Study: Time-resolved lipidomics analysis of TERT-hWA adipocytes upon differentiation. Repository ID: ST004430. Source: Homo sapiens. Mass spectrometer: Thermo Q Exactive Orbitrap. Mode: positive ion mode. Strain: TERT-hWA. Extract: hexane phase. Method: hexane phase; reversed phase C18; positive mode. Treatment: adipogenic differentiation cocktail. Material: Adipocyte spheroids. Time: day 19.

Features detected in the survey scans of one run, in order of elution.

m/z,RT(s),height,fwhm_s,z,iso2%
553.198,1614,5.2e4,60,-,-
327.178,1614,5.2e4,42,-,-
299.258,1616,8.4e4,1033,-,-
463.132,1616,4.8e4,39,-,-
377.269,1616,4.6e4,24,-,-
516.427,1619,8.0e4,424,-,-
504.348,1619,7.9e4,239,-,-
460.306,1619,6.5e4,608,-,-
362.227,1619,5.3e4,73,-,-
585.376,1619,4.8e4,114,-,-
391.258,1619,4.4e4,136,-,-
586.453,1619,4.3e4,24,-,-
470.334,1619,4.3e4,24,-,-
256.264,1622,1.4e5,726,-,-
329.158,1622,7.7e4,643,-,-
371.163,1622,7.4e4,419,-,-
594.602,1622,7.2e4,305,-,-
274.165,1622,6.5e4,632,-,-
264.853,1622,5.4e4,228,-,-
338.342,1622,4.7e4,84,-,-
295.263,1622,4.5e4,63,-,-
441.788,1624,1.0e5,1035,-,-
613.183,1624,8.8e4,788,-,-
320.243,1624,6.2e4,443,-,-
824.770,1624,6.0e4,81,-,-
277.178,1624,5.7e4,268,-,-
355.282,1624,4.7e4,84,-,-
313.274,1627,1.4e5,796,-,-
638.657,1627,6.8e4,656,-,-
285.298,1627,6.6e4,656,-,-
315.150,1627,6.0e4,347,-,-
310.200,1627,5.8e4,18,-,-
519.361,1627,5.7e4,50,-,-
311.220,1627,5.3e4,60,-,-
876.802,1627,4.9e4,76,-,-
281.211,1627,4.9e4,68,-,-
539.543,1627,4.2e4,68,-,-
758.223,1629,1.7e5,791,-,-
370.129,1629,1.3e5,720,-,-
388.859,1629,7.9e4,374,-,-
668.453,1629,6.1e4,21,-,-
304.176,1629,5.5e4,250,-,-
291.194,1629,5.2e4,126,-,-
374.327,1629,5.1e4,89,-,-
446.306,1629,5.0e4,16,-,-
601.472,1629,4.7e4,34,-,-
363.172,1632,1.3e5,718,-,-
626.237,1632,8.5e4,774,-,-
357.919,1632,7.4e4,430,-,-
332.840,1632,6.7e4,597,-,-
585.450,1632,6.0e4,355,-,-
365.346,1632,4.6e4,18,-,-
458.844,1632,4.4e4,47,-,-
527.365,1635,1.8e5,248,-,-
646.460,1635,7.1e4,411,-,-
336.202,1635,6.0e4,205,-,-
300.254,1635,4.0e4,31,-,-
289.274,1637,1.9e5,729,-,-
264.910,1637,8.5e4,376,-,-
488.395,1637,5.4e4,147,-,-
399.347,1637,4.2e4,10,-,-
328.012,1640,2.2e5,718,-,-
648.463,1640,1.4e5,638,-,-
462.147,1640,6.7e4,163,-,-
485.360,1640,5.8e4,147,-,-
297.279,1640,5.6e4,303,-,-
702.537,1640,5.4e4,76,-,-
583.378,1640,5.4e4,110,-,-
262.913,1642,2.3e5,384,-,-
328.082,1642,1.9e5,672,-,-
253.180,1642,1.3e5,731,-,-
257.191,1642,1.2e5,683,-,-
548.877,1642,6.3e4,136,-,-
308.862,1642,4.8e4,18,-,-
361.856,1642,4.7e4,81,-,-
512.416,1645,2.5e5,1119,-,-
475.415,1645,2.0e5,435,1,-
556.443,1645,1.9e5,1172,-,-
286.202,1645,5.6e4,281,-,-
330.264,1645,5.3e4,78,-,-
761.221,1645,5.0e4,60,-,-
444.878,1645,4.8e4,24,-,-
568.326,1645,4.5e4,13,-,-
399.230,1648,2.5e5,931,-,-
251.200,1648,1.6e5,737,-,-
281.165,1648,1.1e5,635,-,-
531.478,1648,8.6e4,361,-,-
366.253,1648,8.1e4,165,-,-
378.830,1648,6.6e4,97,-,-
667.951,1648,6.3e4,118,-,-
553.198,1648,5.5e4,266,-,-
336.902,1648,5.1e4,24,-,-
309.131,1648,5.1e4,23,-,-
551.515,1648,4.9e4,118,-,-
293.869,1648,4.8e4,58,-,-
590.552,1648,4.7e4,34,-,-
353.230,1648,4.6e4,39,-,-
363.253,1650,1.3e5,718,-,-
548.376,1650,8.6e4,199,-,-
256.821,1650,5.7e4,147,-,-
666.688,1650,5.6e4,264,-,-
258.170,1650,5.4e4,118,-,-
323.147,1650,5.4e4,171,-,-
264.254,1653,1.6e5,796,-,-
319.225,1653,1.6e5,720,-,-
445.971,1653,1.3e5,183,-,-
255.196,1653,9.5e4,899,-,-
377.327,1653,7.3e4,777,-,-
498.401,1653,6.3e4,403,-,-
493.445,1653,5.7e4,73,-,-
308.207,1653,5.0e4,39,-,-
281.843,1656,8.5e4,178,-,-
283.840,1656,7.0e4,186,-,-
305.172,1656,5.1e4,89,-,-
371.101,1656,4.8e4,37,-,-
259.205,1656,4.2e4,18,-,-
255.159,1658,2.0e5,739,-,-
386.919,1658,7.8e4,228,-,-
265.142,1658,7.5e4,651,-,-
330.301,1658,6.5e4,406,-,-
298.246,1658,6.1e4,260,-,-
407.846,1658,5.8e4,39,-,-
325.292,1658,4.9e4,126,-,-
560.521,1658,4.1e4,18,-,-
600.469,1661,1.3e5,1207,1,-
263.685,1661,8.4e4,165,-,-
754.338,1661,5.4e4,121,-,-
254.824,1661,5.2e4,73,-,-
433.332,1663,1.4e5,580,-,-
446.305,1663,5.9e4,99,-,-
527.867,1663,5.4e4,68,-,-
272.186,1666,1.5e5,720,-,-
270.279,1666,1.0e5,1137,-,-
287.962,1666,7.8e4,406,-,-
464.293,1666,5.3e4,31,-,-
285.206,1666,4.7e4,29,-,-
322.223,1666,4.5e4,10,-,-
391.311,1666,3.7e4,24,-,-
393.289,1669,1.6e5,175,-,-
546.344,1669,1.6e5,597,-,-
492.442,1669,1.5e5,363,-,-
389.346,1669,6.5e4,364,-,-
751.563,1669,5.4e4,107,-,-
257.211,1669,4.0e4,18,-,-
332.206,1671,9.7e4,510,-,-
405.849,1671,8.2e4,189,-,-
253.216,1671,8.0e4,734,-,-
380.827,1671,6.1e4,162,-,-
415.878,1671,5.9e4,241,-,-
297.169,1671,5.9e4,489,-,-
332.331,1671,5.1e4,113,-,-
377.269,1671,5.1e4,136,-,-
445.637,1674,1.5e5,189,-,-
256.851,1674,1.1e5,604,-,-
357.147,1674,8.8e4,459,-,-
453.398,1674,8.4e4,783,-,-
255.121,1674,6.3e4,459,-,-
330.170,1674,5.2e4,113,-,-
322.295,1674,3.8e4,18,-,-
289.932,1677,1.6e5,279,-,-
279.232,1677,1.4e5,888,-,-
356.279,1677,1.3e5,710,-,-
406.786,1677,8.3e4,173,-,-
368.292,1677,6.7e4,340,-,-
295.263,1677,4.6e4,58,-,-
252.051,1677,4.5e4,63,-,-
439.383,1679,1.4e5,1207,-,-
493.409,1679,1.4e5,712,-,-
347.890,1679,1.1e5,234,-,-
554.177,1679,1.0e5,1038,-,-
429.844,1679,5.5e4,79,-,-
287.147,1679,4.2e4,26,-,-
318.191,1682,9.4e4,856,-,-
478.179,1682,8.1e4,696,-,-
320.316,1682,7.1e4,720,-,-
278.132,1682,6.6e4,512,-,-
268.199,1682,6.5e4,440,-,-
538.145,1682,5.3e4,58,-,-
483.865,1682,5.2e4,157,-,-
468.872,1682,4.4e4,16,-,-
272.149,1684,1.3e5,791,-,-
320.872,1684,1.2e5,244,-,-
562.520,1684,1.1e5,518,-,-
450.358,1684,1.1e5,645,-,-
269.174,1684,9.4e4,737,-,-
326.269,1684,7.0e4,669,-,-
334.186,1684,6.9e4,413,-,-
369.298,1684,5.2e4,26,-,-
290.160,1684,5.1e4,144,-,-
338.342,1684,4.3e4,37,-,-
371.101,1684,4.1e4,16,-,-
414.313,1687,1.9e5,723,-,-
428.199,1687,1.1e5,718,-,-
334.837,1687,6.7e4,600,-,-
520.437,1687,5.5e4,160,-,-
272.222,1687,5.3e4,100,-,-
429.319,1687,4.9e4,29,-,-
402.358,1687,4.8e4,105,-,-
365.346,1687,4.5e4,21,-,-
266.197,1687,4.3e4,21,-,-
